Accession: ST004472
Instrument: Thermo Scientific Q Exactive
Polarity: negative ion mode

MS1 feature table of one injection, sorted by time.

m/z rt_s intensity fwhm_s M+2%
217.062 466 4.8e4 28 -
263.114 466 4.3e4 6 -
128.999 467 3.4e5 20 -
287.034 467 3.1e5 10 -
155.911 467 2.7e5 10 76
96.970 467 2.7e5 92 -
130.996 467 2.6e5 20 -
233.044 467 2.5e5 16 -
329.081 467 2.1e5 9 -
136.863 467 1.6e5 85 -
111.020 467 1.5e5 12 -
151.062 467 1.2e5 23 -
98.967 467 1.2e5 89 -
117.038 467 1.1e5 23 -
375.114 467 9.1e4 12 -
303.083 467 8.9e4 7 -
209.057 467 8.7e4 10 -
286.038 467 7.2e4 10 -
110.024 467 7.2e4 12 -
291.013 467 7.0e4 12 -
152.035 467 6.9e4 102 -
222.990 467 5.8e4 10 -
168.044 467 5.8e4 12 -
136.893 467 5.8e4 38 -
265.060 467 5.6e4 12 -
321.102 467 5.4e4 9 -
217.030 467 5.3e4 22 -
220.929 467 4.9e4 22 -
273.047 467 4.8e4 14 -
108.045 467 4.7e4 23 -
132.993 467 4.7e4 16 -
322.014 467 4.6e4 13 -
302.045 467 4.2e4 7 -
125.899 469 4.5e5 27 -
187.039 469 4.5e5 17 -
220.031 469 4.0e5 23 -
87.045 469 3.4e5 104 -
121.032 469 3.0e5 26 -
89.043 469 2.7e5 28 -
195.088 469 2.3e5 10 -
263.063 469 1.7e5 12 -
189.036 469 1.6e5 16 -
186.040 469 1.2e5 10 -
227.023 469 1.0e5 20 -
158.061 469 8.3e4 53 -
103.022 469 7.7e4 38 -
131.035 469 6.4e4 46 -
370.974 469 5.7e4 6 -
145.040 469 5.7e4 82 -
168.030 469 5.1e4 19 -
112.040 469 5.1e4 25 -
265.037 469 4.9e4 9 -
280.036 469 4.9e4 6 -
156.066 469 4.9e4 26 -
120.045 469 4.2e4 31 -
135.031 470 3.3e5 9 -
223.029 470 3.0e5 20 -
188.023 470 2.3e5 16 -
123.048 470 1.9e5 29 -
86.025 470 1.4e5 138 -
89.035 470 9.3e4 22 -
235.042 470 7.9e4 14 -
94.030 470 7.0e4 44 -
242.078 470 6.2e4 22 -
204.046 470 5.7e4 48 -
223.038 470 5.7e4 23 -
221.138 470 5.2e4 12 -
160.040 470 5.1e4 35 -
200.056 470 4.4e4 12 -
221.052 470 4.0e4 31 -
101.061 472 4.1e5 96 -
173.004 472 4.0e5 32 -
134.047 472 3.6e5 25 -
329.152 472 3.1e5 23 32
115.076 472 2.5e5 103 -
105.038 472 2.5e5 51 -
326.110 472 1.6e5 9 -
134.036 472 1.6e5 47 -
135.048 472 8.7e4 29 -
213.017 472 7.9e4 19 -
188.955 472 5.8e4 23 -
92.025 472 4.6e4 19 -
282.109 472 4.5e4 7 -
318.086 472 4.3e4 7 -
387.096 472 4.2e4 7 -
248.910 472 4.1e4 19 -
89.015 472 4.0e4 22 -
225.026 473 3.0e5 22 -
146.024 473 2.7e5 110 -
207.047 473 2.7e5 47 -
261.067 473 2.2e5 25 -
175.001 473 1.7e5 58 -
85.999 473 1.4e5 117 -
150.886 473 1.3e5 45 -
182.057 473 1.3e5 28 -
282.984 473 6.8e4 22 -
210.842 473 6.5e4 45 -
190.020 473 6.5e4 16 -
122.025 473 6.4e4 66 -
186.957 473 5.9e4 16 -
194.046 473 5.8e4 25 -
173.093 473 5.4e4 16 -
74.999 473 5.3e4 35 -
329.085 473 5.2e4 6 -
100.022 473 5.1e4 14 -
153.059 473 4.9e4 25 -
317.058 473 4.9e4 19 -
165.050 473 4.6e4 51 -
208.845 473 4.5e4 51 -
209.070 473 4.3e4 10 -
111.031 473 4.1e4 35 -
167.836 475 4.3e5 26 -
218.933 475 1.5e5 17 -
138.056 475 1.2e5 19 -
246.913 475 6.5e4 25 -
97.965 475 6.1e4 28 -
162.019 475 5.7e4 50 -
248.973 475 5.7e4 95 -
244.916 475 4.0e4 26 -
169.070 476 1.4e5 22 -
152.883 476 1.3e5 54 -
165.019 476 8.7e4 90 -
159.025 476 6.9e4 48 -
190.039 476 6.2e4 39 -
319.055 476 6.1e4 19 -
340.943 476 4.8e4 23 -
297.014 476 4.6e4 23 -
199.170 478 2.2e5 331 -
98.025 478 1.7e5 45 -
155.027 478 1.6e5 219 -
219.175 478 1.5e5 113 -
171.832 478 1.4e5 25 -
118.030 478 1.0e5 119 -
156.018 478 7.6e4 36 -
112.015 478 6.4e4 90 -
173.829 478 6.1e4 23 -
280.987 478 5.5e4 20 -
231.062 478 5.1e4 10 -
154.880 478 4.4e4 47 -
139.984 479 1.5e5 9 -
186.113 479 6.2e4 9 -
169.833 480 3.6e5 26 -
250.048 480 7.3e4 23 -
171.830 480 6.5e4 28 -
293.028 480 6.2e4 38 -
252.045 482 5.1e4 23 -
119.035 482 4.9e4 57 -
252.978 483 9.1e4 47 -
209.934 483 6.5e4 42 -
270.798 483 4.4e4 48 -
176.983 483 4.0e4 12 -
235.072 485 3.0e5 10 -
95.980 485 9.1e4 83 -
156.998 485 8.4e4 103 -
268.801 485 6.6e4 57 -
310.973 485 5.2e4 41 -
266.804 485 4.3e4 51 -
250.981 486 2.6e5 42 -
245.053 486 6.8e4 47 -
253.032 486 4.5e4 42 -
245.060 488 2.0e5 9 -
311.104 489 4.8e4 19 -
411.107 492 1.6e5 9 28
193.013 492 1.6e5 10 -
255.089 492 1.5e5 9 -
435.152 492 1.4e5 9 -
114.031 492 1.1e5 10 -
375.131 492 1.1e5 9 -
79.939 492 6.5e4 10 -
195.010 492 4.8e4 10 -
214.995 492 4.4e4 9 -
156.001 494 1.2e5 125 -
97.004 494 4.7e4 10 -
76.970 495 2.1e5 89 -
176.983 495 5.3e4 13 -
359.151 495 5.2e4 15 -
141.070 497 4.9e4 35 -
281.108 501 8.0e4 15 -
286.912 501 6.8e4 51 -
199.058 501 4.6e4 19 -
218.053 501 4.5e4 21 -
235.953 502 2.3e5 70 -
232.924 502 4.1e4 51 -
187.087 502 4.1e4 7 -
156.005 504 5.5e4 113 -
226.801 504 4.6e4 70 -
244.109 505 1.8e5 10 -
163.082 507 1.3e5 28 -
224.803 508 9.8e4 69 -
177.905 508 5.5e4 79 -
106.041 510 3.7e5 90 -
183.092 510 4.3e4 15 -
174.036 513 1.5e5 22 -
96.977 513 7.1e4 83 -
176.033 513 4.7e4 28 -
134.844 513 4.1e4 80 -
196.994 514 1.2e5 80 -
134.944 519 4.2e4 47 -
130.051 520 5.1e4 16 -
172.088 520 5.1e4 13 -
135.894 522 3.4e5 96 -
132.900 522 1.7e5 89 -
259.113 522 1.4e5 15 -
137.892 522 1.1e5 81 -
71.013 522 7.7e4 117 -
176.983 522 5.3e4 50 -
313.097 523 1.0e5 10 -
187.042 523 6.1e4 16 -
103.006 524 3.2e5 6 -
194.906 524 2.6e5 74 -
190.026 524 7.5e4 151 -
198.892 524 5.1e4 51 -
176.002 526 1.7e5 16 -
153.103 527 3.2e5 10 -
185.043 527 2.4e5 12 -
89.051 527 1.9e5 16 -
201.057 527 1.8e5 12 -
141.070 527 6.5e4 32 -
229.072 527 5.9e4 10 -
215.073 527 4.2e4 9 -
186.103 529 3.2e5 120 -
88.998 529 1.5e5 17 -
236.953 529 1.1e5 61 -
74.962 529 5.1e4 82 -
336.135 530 1.5e5 13 -
91.031 530 6.7e4 29 -
180.041 535 5.6e4 87 -
156.965 535 4.8e4 54 -
123.988 538 8.7e4 44 -
84.045 538 5.7e4 15 -
180.926 538 5.1e4 42 -
128.035 539 2.5e5 17 -
99.006 540 1.7e5 79 -
181.009 540 7.3e4 39 -
117.055 540 6.8e4 15 -
141.071 542 7.2e4 22 -
223.020 543 4.3e4 33 -
153.103 545 1.6e5 10 -
164.004 546 1.8e5 6 -
202.989 546 8.8e4 6 -
307.067 546 6.1e4 9 -
285.085 548 3.0e5 11 -
225.064 548 2.1e5 10 -
88.998 548 1.1e5 23 -
278.000 548 1.1e5 70 -
72.009 548 9.5e4 7 -
283.023 548 7.6e4 10 -
122.024 548 5.9e4 27 -
195.906 548 4.1e4 55 -
109.040 549 3.0e5 60 -
142.066 549 1.8e5 13 -
204.079 549 1.7e5 11 -
407.172 549 1.6e5 10 -
288.060 549 1.4e5 13 -
158.061 549 1.0e5 37 -
159.092 549 5.9e4 11 -
376.958 549 5.0e4 15 -
148.970 549 4.6e4 14 -
200.173 549 4.2e4 94 -
250.145 549 4.2e4 148 -
545.071 549 4.1e4 6 -
232.069 551 3.1e5 86 -
95.025 551 2.7e5 142 -
239.059 551 1.8e5 14 -
165.143 551 1.7e5 4 -
429.154 551 1.7e5 11 -
299.070 551 1.6e5 11 -
151.026 551 1.6e5 23 -
487.112 551 1.4e5 11 31
319.000 551 1.4e5 15 -
320.997 551 9.9e4 14 -
147.102 551 7.5e4 7 -
157.024 551 7.0e4 152 -
398.123 551 6.8e4 13 -
277.015 551 5.8e4 14 -
211.882 551 5.7e4 38 -
327.086 551 5.2e4 17 -
241.056 551 4.8e4 11 -
164.045 551 4.6e4 8 -
165.040 551 4.6e4 16 -
390.143 552 3.4e5 11 -
202.989 552 2.0e5 7 -
164.095 552 1.7e5 17 -
129.092 552 1.4e5 219 -
356.171 552 1.3e5 18 -
85.029 552 1.1e5 124 -
164.050 552 1.1e5 13 -
146.988 552 1.1e5 18 -
164.093 552 1.0e5 17 -
164.101 552 7.8e4 7 -
158.126 552 6.3e4 127 -
193.910 552 6.2e4 113 -
220.971 552 5.9e4 18 -
91.031 552 5.6e4 18 -
332.915 552 5.5e4 10 -
147.963 552 4.5e4 20 -
309.170 552 4.0e4 10 -
368.161 553 3.7e5 10 -
118.066 553 3.3e5 7 -
165.006 553 2.3e5 13 -
302.106 553 2.2e5 15 -
203.174 553 1.8e5 11 -
115.920 553 1.5e5 13 -
312.908 553 1.3e5 13 -
330.919 553 1.2e5 16 -
334.152 553 1.0e5 14 -
202.045 553 1.0e5 14 -
99.926 553 8.8e4 50 -
348.139 553 8.0e4 13 -
168.041 553 6.9e4 96 -
577.204 553 6.3e4 11 -
327.181 553 5.5e4 21 -
163.063 553 5.2e4 14 -
172.142 553 4.8e4 31 -
263.996 553 4.7e4 4 -
238.004 553 4.4e4 13 -
153.868 553 4.1e4 15 -
340.033 555 1.9e5 17 -
249.049 555 1.9e5 20 -
322.061 555 1.5e5 25 -
112.985 555 1.3e5 117 -
235.072 555 1.3e5 19 -
445.091 555 1.3e5 13 -
448.102 555 1.0e5 13 -
342.029 555 9.7e4 13 -
262.048 555 9.1e4 21 -
117.928 555 8.5e4 90 -
391.125 555 8.1e4 18 -
314.905 555 7.0e4 10 -
213.186 555 6.5e4 124 -
433.135 555 6.1e4 17 -
425.123 555 5.8e4 11 -
538.192 555 5.7e4 13 -
258.921 555 5.4e4 17 -
447.086 555 5.2e4 14 -
385.108 555 5.1e4 14 -
238.039 555 5.0e4 20 -
185.082 555 4.7e4 38 -
130.066 555 4.5e4 11 -
145.050 555 4.5e4 33 -
284.096 555 4.3e4 15 -
130.957 555 4.1e4 17 -
119.050 556 3.9e5 17 -
200.048 556 3.1e5 10 -
148.040 556 1.6e5 110 -
409.091 556 8.7e4 13 -
306.083 556 8.6e4 24 -
215.837 556 6.9e4 75 -
367.106 556 6.7e4 10 -
338.037 556 5.5e4 15 -
403.074 556 4.8e4 13 -
247.990 556 4.5e4 14 -
180.066 556 4.4e4 54 -
160.062 556 4.2e4 13 -
127.040 556 4.1e4 114 -
304.033 556 4.0e4 14 -
204.064 558 3.1e5 25 -
146.061 558 1.5e5 21 -
130.051 558 6.3e4 15 -
164.039 558 6.0e4 11 -
128.045 558 5.2e4 8 -
411.141 558 4.4e4 17 -
105.046 558 4.2e4 35 -
183.102 558 4.1e4 47 -
101.061 559 3.7e5 72 -
106.041 559 3.7e5 27 -
105.989 559 2.9e5 101 -
225.064 559 8.0e4 10 -
235.061 559 6.9e4 41 -
122.024 559 5.6e4 21 -
145.050 559 4.5e4 11 -
134.025 559 4.4e4 114 -
115.040 560 4.2e5 8 -
171.139 560 3.0e5 219 -
216.051 560 1.4e5 10 -
158.939 560 9.4e4 33 -
218.006 560 7.9e4 44 -
209.949 560 7.5e4 11 -
140.963 560 7.5e4 13 -
279.989 560 5.8e4 11 -
192.030 560 5.8e4 13 -
328.078 560 4.9e4 28 -
144.030 560 4.2e4 8 -
189.070 562 4.4e5 11 -
165.143 562 1.3e5 13 -
248.054 562 1.1e5 23 -
216.087 562 1.1e5 10 -
286.067 562 1.1e5 27 -
262.022 562 7.6e4 20 -
210.040 562 6.6e4 8 -
89.051 562 6.2e4 17 -
168.041 562 4.5e4 21 -
203.175 562 4.4e4 10 -
378.214 562 4.1e4 17 -
88.040 563 1.6e5 4 -
190.051 563 8.7e4 23 -
427.118 566 5.4e4 20 -
115.040 567 3.9e5 6 -
124.984 567 3.3e5 14 -
267.094 567 2.2e5 13 -
